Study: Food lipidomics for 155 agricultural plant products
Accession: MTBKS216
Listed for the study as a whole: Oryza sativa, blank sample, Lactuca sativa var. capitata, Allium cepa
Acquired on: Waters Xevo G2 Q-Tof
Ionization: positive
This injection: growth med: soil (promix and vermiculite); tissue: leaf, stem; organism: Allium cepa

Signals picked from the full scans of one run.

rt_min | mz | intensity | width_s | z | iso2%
2.09 | 770.464 | 7.1e2 | 3 | - | -
2.09 | 375.272 | 4.9e2 | 2 | - | -
2.09 | 826.524 | 3.9e2 | 2 | - | -
2.10 | 190.956 | 7.2e2 | 8 | - | -
2.10 | 900.530 | 3.4e2 | 5 | - | -
2.10 | 657.452 | 4.2e2 | 3 | - | -
2.10 | 170.125 | 4.1e2 | 5 | - | -
2.10 | 836.527 | 3.5e2 | 4 | - | -
2.11 | 179.074 | 8.4e2 | 5 | - | -
2.11 | 620.443 | 6.8e2 | 6 | - | -
2.11 | 771.481 | 6.5e2 | 6 | - | -
2.11 | 171.148 | 3.9e2 | 3 | - | -
2.11 | 376.272 | 3.9e2 | 2 | - | -
2.12 | 581.401 | 8.5e2 | 10 | - | -
2.12 | 435.293 | 4.8e2 | 4 | - | -
2.12 | 657.420 | 3.7e2 | 5 | - | -
2.13 | 609.451 | 1.2e3 | 3 | 1 | -
2.13 | 771.500 | 1.1e3 | 3 | - | -
2.13 | 829.505 | 7.1e2 | 4 | 1 | -
2.13 | 375.264 | 4.3e2 | 2 | - | -
2.13 | 641.447 | 4.1e2 | 3 | - | -
2.13 | 827.490 | 3.8e2 | 5 | - | -
2.14 | 312.360 | 1.0e3 | 5 | - | -
2.14 | 495.302 | 9.3e2 | 3 | - | -
2.14 | 829.489 | 7.4e2 | 4 | - | -
2.14 | 311.166 | 6.9e2 | 4 | - | -
2.14 | 829.528 | 5.7e2 | 5 | - | -
2.14 | 824.547 | 5.3e2 | 4 | - | -
2.14 | 823.535 | 4.6e2 | 4 | - | -
2.14 | 629.250 | 4.1e2 | 5 | - | -
2.14 | 615.390 | 3.9e2 | 5 | - | -
2.14 | 389.265 | 3.0e2 | 3 | - | -
2.15 | 787.519 | 1.3e3 | 3 | - | -
2.15 | 184.076 | 9.3e2 | 5 | - | -
2.15 | 352.322 | 8.0e2 | 3 | - | -
2.15 | 840.555 | 7.4e2 | 8 | - | -
2.15 | 625.437 | 6.9e2 | 5 | - | -
2.15 | 658.412 | 5.9e2 | 5 | - | -
2.15 | 820.514 | 5.8e2 | 4 | - | -
2.15 | 393.281 | 5.7e2 | 3 | - | -
2.15 | 790.538 | 4.5e2 | 4 | - | -
2.15 | 584.426 | 3.2e2 | 7 | - | -
2.16 | 588.364 | 1.5e3 | 4 | - | -
2.16 | 309.224 | 3.3e2 | 3 | - | -
2.16 | 1355.084 | 2.6e2 | 5 | - | -
2.17 | 1155.620 | 9.9e2 | 4 | 3 | -
2.17 | 838.524 | 9.7e2 | 7 | 1 | -
2.17 | 144.983 | 5.1e2 | 5 | - | -
2.17 | 789.529 | 2.7e2 | 5 | - | -
2.18 | 717.415 | 9.0e2 | 4 | 1 | -
2.18 | 838.537 | 8.6e2 | 6 | 1 | -
2.18 | 867.206 | 5.6e2 | 4 | 2 | -
2.18 | 713.481 | 5.3e2 | 6 | - | -
2.18 | 1137.005 | 4.3e2 | 3 | - | -
2.18 | 1137.320 | 3.7e2 | 2 | - | -
2.18 | 867.969 | 3.3e2 | 3 | - | -
2.19 | 633.408 | 5.4e2 | 6 | - | -
2.19 | 569.382 | 5.2e2 | 3 | - | -
2.19 | 624.432 | 3.8e2 | 5 | - | -
2.20 | 179.071 | 9.6e2 | 3 | - | -
2.20 | 323.239 | 2.6e2 | 5 | - | -
2.22 | 619.428 | 1.6e3 | 5 | - | -
2.22 | 676.481 | 3.0e2 | 4 | - | -
2.23 | 704.486 | 1.2e3 | 7 | - | -
2.23 | 634.412 | 7.8e2 | 6 | - | -
2.23 | 676.466 | 4.7e2 | 10 | - | -
2.23 | 356.292 | 4.2e2 | 7 | - | -
2.23 | 584.411 | 8.2e2 | 4 | - | -
2.23 | 639.410 | 5.3e2 | 5 | - | -
2.24 | 616.409 | 7.8e2 | 4 | - | -
2.24 | 660.480 | 5.5e2 | 3 | - | -
2.24 | 149.020 | 5.0e2 | 12 | - | -
2.24 | 435.295 | 3.5e2 | 6 | - | -
2.26 | 377.268 | 1.5e3 | 4 | - | -
2.26 | 705.475 | 4.3e2 | 6 | - | -
2.26 | 171.151 | 3.7e2 | 5 | - | -
2.26 | 260.189 | 3.6e2 | 5 | - | -
2.27 | 185.118 | 9.9e2 | 4 | - | -
2.27 | 650.436 | 6.4e2 | 6 | - | -
2.27 | 633.420 | 3.2e2 | 7 | - | -
2.29 | 675.471 | 7.0e2 | 8 | - | -
2.29 | 619.456 | 6.1e2 | 5 | - | -
2.30 | 816.524 | 5.9e2 | 4 | - | -
2.30 | 857.500 | 3.7e2 | 5 | - | -
2.30 | 647.470 | 3.1e2 | 8 | - | -
2.31 | 928.575 | 6.1e2 | 5 | 1 | -
2.31 | 629.458 | 4.0e2 | 5 | - | -
2.31 | 647.444 | 2.8e2 | 6 | - | -
2.32 | 594.277 | 9.4e2 | 4 | - | -
2.32 | 547.400 | 8.5e2 | 3 | 1 | -
2.32 | 691.449 | 7.5e2 | 3 | - | -
2.32 | 530.385 | 6.3e2 | 4 | - | -
2.32 | 815.509 | 6.2e2 | 8 | - | -
2.32 | 709.443 | 3.5e2 | 3 | - | -
2.33 | 1131.652 | 1.6e3 | 3 | 3 | -
2.33 | 616.418 | 6.0e2 | 5 | - | -
2.33 | 190.963 | 4.6e2 | 21 | - | -
2.33 | 691.422 | 3.3e2 | 5 | - | -
2.33 | 710.457 | 2.8e2 | 7 | - | -
2.33 | 643.446 | 2.6e2 | 5 | - | -
